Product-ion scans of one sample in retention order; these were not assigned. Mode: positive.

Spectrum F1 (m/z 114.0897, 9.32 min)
96.1948 | 40; 114.0909 | 1000

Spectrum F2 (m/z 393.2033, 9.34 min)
90.9753 | 1000; 149.0211 | 394; 190.8932 | 195; 222.1854 | 299; 223.0961 | 516; 226.9544 | 778; 226.9932 | 294; 254.9914 | 222; 325.9560 | 267; 345.7975 | 267; 355.8091 | 204; 356.1469 | 294; 357.2332 | 380; 358.8250 | 195; 391.2639 | 149

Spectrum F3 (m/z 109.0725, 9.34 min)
99.5113 | 251; 109.0746 | 1000

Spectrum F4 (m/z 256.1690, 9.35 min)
109.0985 | 70; 167.0856 | 101; 211.1399 | 115; 214.1211 | 65; 217.1019 | 59; 239.1487 | 1000; 241.1506 | 57; 254.2468 | 102

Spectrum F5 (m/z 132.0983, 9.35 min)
86.0941 | 290; 87.1000 | 310; 99.9483 | 65; 100.0724 | 203; 101.0123 | 213; 103.9403 | 151; 124.1661 | 45; 132.1005 | 1000

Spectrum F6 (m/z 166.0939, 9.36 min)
124.0868 | 1000; 125.0710 | 934; 149.0834 | 558

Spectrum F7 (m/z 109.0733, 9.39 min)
109.0737 | 1000

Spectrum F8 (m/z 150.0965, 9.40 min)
105.0439 | 1000

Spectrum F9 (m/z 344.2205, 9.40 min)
149.9548 | 188; 177.1134 | 145; 178.0632 | 225; 216.9280 | 162; 241.2329 | 311; 266.7618 | 461; 285.0590 | 66; 305.0773 | 273; 314.0857 | 145; 327.2001 | 1000; 328.2028 | 254

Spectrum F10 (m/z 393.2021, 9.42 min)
158.9583 | 526; 166.0477 | 410; 183.0469 | 725; 190.9016 | 1000; 214.9857 | 417; 218.0815 | 846; 226.9508 | 468; 253.9072 | 346; 307.1257 | 500; 377.3210 | 436; 391.3359 | 526

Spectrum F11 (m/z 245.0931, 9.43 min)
93.0660 | 887; 158.9631 | 1000; 176.0251 | 963; 221.0066 | 662

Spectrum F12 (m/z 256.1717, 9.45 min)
89.0570 | 155; 133.0802 | 143; 239.1502 | 1000; 240.1100 | 165; 240.1483 | 238; 254.2532 | 99

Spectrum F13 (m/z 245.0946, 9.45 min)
124.0840 | 1000; 179.1129 | 702; 221.0036 | 261

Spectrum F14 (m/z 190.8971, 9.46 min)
167.9629 | 1000; 174.0602 | 785; 175.0852 | 312; 190.8953 | 731

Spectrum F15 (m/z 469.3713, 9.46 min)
116.9715 | 1000; 135.9708 | 378; 165.9256 | 689; 284.8154 | 444; 301.2704 | 341; 304.9312 | 133; 334.8204 | 482; 344.8333 | 888; 395.1666 | 355; 400.9914 | 474; 467.3883 | 459

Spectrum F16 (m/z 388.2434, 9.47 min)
136.0053 | 361; 177.1125 | 418; 218.0555 | 328; 260.0963 | 181; 306.8720 | 475; 329.1145 | 316; 360.0122 | 164; 362.3645 | 226; 371.2195 | 1000; 372.1342 | 237

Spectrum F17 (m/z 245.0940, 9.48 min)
158.9842 | 629; 162.0947 | 752; 179.9776 | 608; 182.9332 | 1000; 198.1334 | 886; 212.0924 | 979

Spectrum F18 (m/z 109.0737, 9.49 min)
107.9709 | 65; 108.0735 | 175; 109.0588 | 198; 109.0784 | 1000

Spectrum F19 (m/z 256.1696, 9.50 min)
90.9791 | 173; 133.0925 | 105; 181.1655 | 153; 201.1017 | 103; 239.1510 | 1000; 240.1515 | 89; 252.0342 | 80; 254.2483 | 224

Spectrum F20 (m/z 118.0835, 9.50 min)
99.5376 | 45; 114.9520 | 229; 114.9764 | 152; 118.0865 | 1000

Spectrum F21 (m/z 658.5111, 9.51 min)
99.1160 | 53; 127.1125 | 42; 497.3850 | 1000; 498.3904 | 311; 499.3912 | 111

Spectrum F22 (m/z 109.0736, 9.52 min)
108.0805 | 270; 108.1645 | 65; 109.0737 | 1000

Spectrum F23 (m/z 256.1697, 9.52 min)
175.1056 | 112; 197.0900 | 82; 214.0932 | 117; 215.1417 | 96; 218.1622 | 98; 239.1494 | 1000

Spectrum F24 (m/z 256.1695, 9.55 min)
89.0607 | 167; 239.1492 | 1000; 239.1985 | 163; 240.1490 | 126

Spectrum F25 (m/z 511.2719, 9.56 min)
142.9381 | 1000; 144.9312 | 122; 158.9682 | 70; 160.9495 | 222; 176.9792 | 56; 179.0019 | 52; 236.2091 | 62; 314.0253 | 46; 315.1923 | 52; 328.8644 | 41; 443.0117 | 74; 469.3717 | 60; 470.3756 | 47; 509.1271 | 41; 511.2778 | 300

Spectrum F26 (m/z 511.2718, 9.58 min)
142.9376 | 1000; 160.9502 | 128; 215.1236 | 49; 216.9271 | 94; 226.9477 | 52; 283.2466 | 42; 339.1507 | 44; 425.2595 | 52; 487.0035 | 60; 509.4810 | 42; 511.2788 | 190

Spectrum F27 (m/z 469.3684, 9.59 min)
90.9758 | 849; 210.1169 | 1000; 261.1317 | 538; 275.1578 | 406; 287.1628 | 840; 335.2209 | 585; 397.2327 | 755; 410.0269 | 170; 422.7786 | 717; 426.3411 | 264; 433.1902 | 962; 445.9429 | 434; 453.3046 | 321

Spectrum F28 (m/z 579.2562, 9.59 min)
142.9351 | 59; 164.9181 | 1000; 164.9930 | 84; 166.9200 | 63; 166.9496 | 82; 190.8961 | 70; 208.9287 | 95; 210.9231 | 186; 295.7025 | 113; 322.0996 | 43; 364.2750 | 56; 371.3560 | 45; 381.1567 | 97; 383.0230 | 60; 425.1031 | 55; 557.4916 | 44; 577.3954 | 49; 577.4371 | 49

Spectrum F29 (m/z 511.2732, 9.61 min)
97.0987 | 43; 142.9386 | 1000; 160.9477 | 79; 258.9437 | 53; 355.2528 | 42; 409.7977 | 52; 426.7922 | 41; 469.3818 | 62

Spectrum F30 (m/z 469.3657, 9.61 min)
91.0404 | 150; 107.9682 | 733; 111.1190 | 1000; 189.0842 | 558; 287.1691 | 467; 305.1956 | 609; 402.7134 | 267; 446.9649 | 592

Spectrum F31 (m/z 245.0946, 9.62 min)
90.9730 | 150; 162.0689 | 302; 240.8973 | 34; 243.1174 | 110; 245.0974 | 1000

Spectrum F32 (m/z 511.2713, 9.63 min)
142.9384 | 1000; 160.9465 | 101

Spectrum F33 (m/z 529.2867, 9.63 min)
142.9376 | 1000; 142.9706 | 103; 143.9371 | 146; 158.9110 | 105; 160.9364 | 125; 160.9591 | 184; 190.8983 | 245; 190.9768 | 147; 226.9503 | 455; 344.7623 | 122; 344.8124 | 125; 489.7315 | 123; 494.2022 | 90; 511.2741 | 639; 512.2867 | 236; 523.4651 | 107; 526.3928 | 125; 527.3885 | 169

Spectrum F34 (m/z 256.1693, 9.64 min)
89.0613 | 130; 133.0844 | 203; 177.1084 | 147; 179.2138 | 84; 238.1299 | 225; 238.1891 | 56; 239.1494 | 1000; 239.1921 | 71; 240.1408 | 76; 240.3006 | 50; 254.2406 | 320

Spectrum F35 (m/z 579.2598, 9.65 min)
85.0638 | 54; 130.0931 | 59; 142.9374 | 158; 161.1411 | 57; 163.1471 | 52; 164.9204 | 1000; 172.9951 | 51; 182.9285 | 90; 185.1607 | 56; 210.9227 | 241; 281.2444 | 74; 299.3037 | 57; 301.0001 | 54; 311.2866 | 53; 368.2818 | 56; 576.3768 | 65; 576.4539 | 52; 577.4500 | 70

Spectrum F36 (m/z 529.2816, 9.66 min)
95.0841 | 114; 137.0666 | 131; 142.9390 | 1000; 144.9429 | 132; 160.9427 | 129; 190.9017 | 112; 208.9070 | 200; 209.9085 | 98; 305.2571 | 167; 416.0141 | 148; 437.8450 | 104; 511.2796 | 755; 512.2888 | 292; 513.2696 | 80; 522.6043 | 88; 526.4406 | 77; 527.2695 | 106; 527.4092 | 79

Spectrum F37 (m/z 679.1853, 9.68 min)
104.0747 | 288; 142.9358 | 829; 164.9195 | 316; 246.8696 | 302; 264.8157 | 202; 264.8454 | 1000; 265.8439 | 362; 282.8497 | 399; 310.8491 | 379; 319.0020 | 197; 327.2529 | 251; 336.9874 | 279; 371.1241 | 214; 373.0441 | 214; 511.2787 | 649; 547.4567 | 248; 603.0178 | 282; 676.4917 | 273

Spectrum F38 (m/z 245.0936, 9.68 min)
107.9680 | 820; 205.1426 | 663; 228.2040 | 1000

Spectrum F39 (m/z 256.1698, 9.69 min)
90.9762 | 176; 133.0854 | 89; 177.1129 | 117; 239.1475 | 1000; 239.1897 | 93; 240.1521 | 150; 241.1502 | 124

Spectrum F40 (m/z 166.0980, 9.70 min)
124.0843 | 273; 125.0794 | 99; 148.0813 | 136; 166.0999 | 1000

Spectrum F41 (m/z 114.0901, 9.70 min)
114.0683 | 857; 114.0862 | 1000

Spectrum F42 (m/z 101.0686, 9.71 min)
101.0701 | 1000; 101.1011 | 103

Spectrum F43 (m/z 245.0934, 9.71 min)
124.9943 | 212; 132.9993 | 761; 165.1126 | 283; 188.1210 | 752; 204.1183 | 867; 204.9995 | 1000; 216.1046 | 788

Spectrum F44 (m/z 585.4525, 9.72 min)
124.0850 | 541; 181.0868 | 561; 193.0893 | 694; 224.8705 | 776; 240.2475 | 653; 245.1137 | 766; 254.9773 | 898; 264.9866 | 1000; 284.8232 | 766; 296.8671 | 806; 331.2361 | 796; 350.9331 | 694; 396.9848 | 694; 414.9640 | 674; 416.7667 | 735; 461.3267 | 908; 583.3760 | 663; 583.5265 | 551

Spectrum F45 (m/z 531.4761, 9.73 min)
142.9363 | 980; 158.9633 | 403; 186.9016 | 274; 190.9004 | 210; 226.8952 | 210; 226.9467 | 431; 334.9721 | 484; 347.2563 | 282; 370.9109 | 282; 476.3018 | 379; 483.8493 | 242; 487.9372 | 246; 510.9386 | 379; 511.2773 | 1000; 512.2889 | 436; 529.2787 | 262; 529.3174 | 343; 529.3890 | 210

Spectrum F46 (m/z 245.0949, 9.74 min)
90.9708 | 148; 110.0799 | 291; 124.1087 | 64; 158.9615 | 141; 186.1013 | 141; 196.8514 | 32; 245.0975 | 1000

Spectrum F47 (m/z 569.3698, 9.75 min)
80.9455 | 340; 117.0251 | 345; 133.0876 | 427; 141.1649 | 374; 164.9178 | 1000; 184.8925 | 325; 184.9720 | 466; 200.8943 | 675; 202.9003 | 286; 248.9609 | 296; 311.2489 | 306; 431.3391 | 340; 456.7860 | 272; 457.2613 | 621; 478.7647 | 306; 526.0138 | 311; 546.4949 | 374; 567.5004 | 359

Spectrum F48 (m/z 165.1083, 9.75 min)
116.9503 | 462; 124.0859 | 1000; 124.1105 | 342; 148.0860 | 451; 149.0916 | 440

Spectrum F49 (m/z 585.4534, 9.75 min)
80.9472 | 708; 216.9262 | 266; 244.1677 | 1000; 248.8579 | 248; 282.8222 | 416; 418.7845 | 345; 448.9258 | 451; 484.9838 | 381; 498.8078 | 894; 569.4001 | 274; 571.5017 | 195; 578.1354 | 195; 582.3837 | 832; 583.1669 | 451; 583.4843 | 425

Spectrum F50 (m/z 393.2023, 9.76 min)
90.9752 | 345; 226.9492 | 108; 258.8816 | 40; 258.9924 | 70; 326.9401 | 62; 391.1646 | 100; 391.2391 | 165; 393.2072 | 1000

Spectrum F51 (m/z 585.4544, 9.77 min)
189.9888 | 882; 190.9022 | 901; 200.9570 | 772; 244.0160 | 604; 251.1245 | 782; 285.2657 | 950; 296.1938 | 723; 418.1118 | 634; 425.2496 | 1000; 443.1385 | 663; 451.0084 | 752; 453.2749 | 703; 462.2458 | 634; 472.3090 | 762; 500.9634 | 554; 516.9547 | 654; 543.3462 | 673; 583.4974 | 673

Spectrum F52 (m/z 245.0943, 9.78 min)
107.9650 | 143; 121.0052 | 34; 124.0860 | 183; 188.0874 | 116; 197.9908 | 126; 230.0534 | 103; 245.0980 | 1000

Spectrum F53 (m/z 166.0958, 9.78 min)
112.0717 | 203; 120.9623 | 247; 124.0833 | 328; 125.0734 | 509; 127.0857 | 232; 148.0903 | 402; 149.0789 | 420; 166.0953 | 1000

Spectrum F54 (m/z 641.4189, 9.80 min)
132.9850 | 122; 164.9306 | 110; 174.0367 | 164; 206.8868 | 140; 216.8882 | 164; 266.0194 | 130; 302.1591 | 107; 308.8168 | 97; 310.2756 | 201; 333.2217 | 102; 390.8452 | 127; 422.9270 | 140; 428.8905 | 100; 447.0933 | 104; 573.4510 | 1000; 574.4490 | 229; 604.3096 | 118; 639.4941 | 99

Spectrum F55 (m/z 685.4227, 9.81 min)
190.9032 | 244; 216.9164 | 368; 221.0849 | 297; 327.0370 | 409; 341.3017 | 306; 352.8832 | 285; 383.1477 | 327; 391.3427 | 351; 424.7732 | 310; 505.3362 | 297; 518.9155 | 384; 531.8362 | 297; 561.4450 | 1000; 601.3865 | 372; 608.3809 | 302; 615.5960 | 310; 622.9576 | 442; 683.5662 | 562

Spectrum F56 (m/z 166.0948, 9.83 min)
85.0408 | 63; 109.0623 | 168; 124.0872 | 236; 135.0573 | 218; 148.0870 | 239; 166.0931 | 1000

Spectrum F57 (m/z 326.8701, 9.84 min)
90.9771 | 189; 90.9908 | 96; 91.0083 | 116; 123.0807 | 81; 158.9627 | 1000; 159.9656 | 256; 170.9631 | 93; 176.9749 | 41; 190.9065 | 84; 208.9176 | 92; 304.9156 | 58; 311.1748 | 75; 325.1458 | 79; 325.3181 | 84; 326.8653 | 80

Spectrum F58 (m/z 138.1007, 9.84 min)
98.1010 | 137; 122.0821 | 133; 138.1017 | 1000

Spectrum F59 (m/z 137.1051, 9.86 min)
80.9471 | 190; 119.0553 | 314; 137.1077 | 1000

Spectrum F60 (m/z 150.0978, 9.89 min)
104.9949 | 347; 110.0583 | 563; 150.0983 | 1000

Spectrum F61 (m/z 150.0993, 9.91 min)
80.9464 | 208; 109.0771 | 201; 110.0811 | 217; 150.1011 | 1000

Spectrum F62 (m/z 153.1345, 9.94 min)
96.0738 | 15; 111.0937 | 124; 112.0841 | 76; 153.1364 | 1000

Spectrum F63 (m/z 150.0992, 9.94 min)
132.9668 | 107; 133.0729 | 121; 133.0989 | 135; 150.0999 | 1000

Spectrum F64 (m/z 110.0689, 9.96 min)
78.9997 | 167; 79.0167 | 308; 87.0035 | 468; 88.0044 | 262; 88.0220 | 523; 97.0081 | 537; 97.0540 | 249; 98.0130 | 1000; 98.9611 | 543; 100.0149 | 372; 100.0305 | 301; 100.9585 | 272; 101.0085 | 226; 102.0079 | 173; 106.0135 | 879; 110.0692 | 893

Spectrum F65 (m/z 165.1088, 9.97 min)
102.9701 | 353; 108.0760 | 84; 116.9482 | 1000; 118.9474 | 374; 118.9653 | 364; 124.0849 | 327; 125.9907 | 421; 134.9574 | 367; 136.9576 | 532; 143.9939 | 529; 145.9510 | 289; 148.0893 | 104; 148.9744 | 205; 152.9684 | 219; 153.0016 | 357; 154.0983 | 202

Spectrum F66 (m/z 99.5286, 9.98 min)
79.0168 | 505; 80.0164 | 45; 87.0038 | 163; 88.0235 | 1000; 88.0665 | 46; 92.9488 | 45; 97.0077 | 158; 97.0288 | 755; 98.0242 | 40

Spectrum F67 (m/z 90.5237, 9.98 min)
79.0160 | 396; 88.0227 | 1000

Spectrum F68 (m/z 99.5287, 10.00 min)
77.9869 | 40; 77.9994 | 118; 79.0168 | 609; 87.0029 | 390; 88.0231 | 978; 88.9986 | 47; 89.0208 | 61; 91.0246 | 58; 96.0077 | 275; 97.0080 | 177; 97.0281 | 1000; 98.0129 | 68

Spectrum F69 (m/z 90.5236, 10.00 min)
79.0183 | 104; 87.0011 | 76; 88.0022 | 87; 88.0237 | 1000

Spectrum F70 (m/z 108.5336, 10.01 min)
75.9424 | 184; 77.9950 | 387; 87.0038 | 1000; 89.9607 | 768; 90.9473 | 277; 91.9521 | 348; 96.0069 | 768; 97.0071 | 303; 100.0191 | 455; 100.1037 | 65; 106.9612 | 365

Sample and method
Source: Homo sapiens
Acquired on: maXis
Extract: ethanol-water 1:1
Method: C18 reverse phase, ESI positive, maXis
Clinical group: healthy
Material: facial skin swab
Title: Shiseido skin samples
Keywords: skin, beauty products
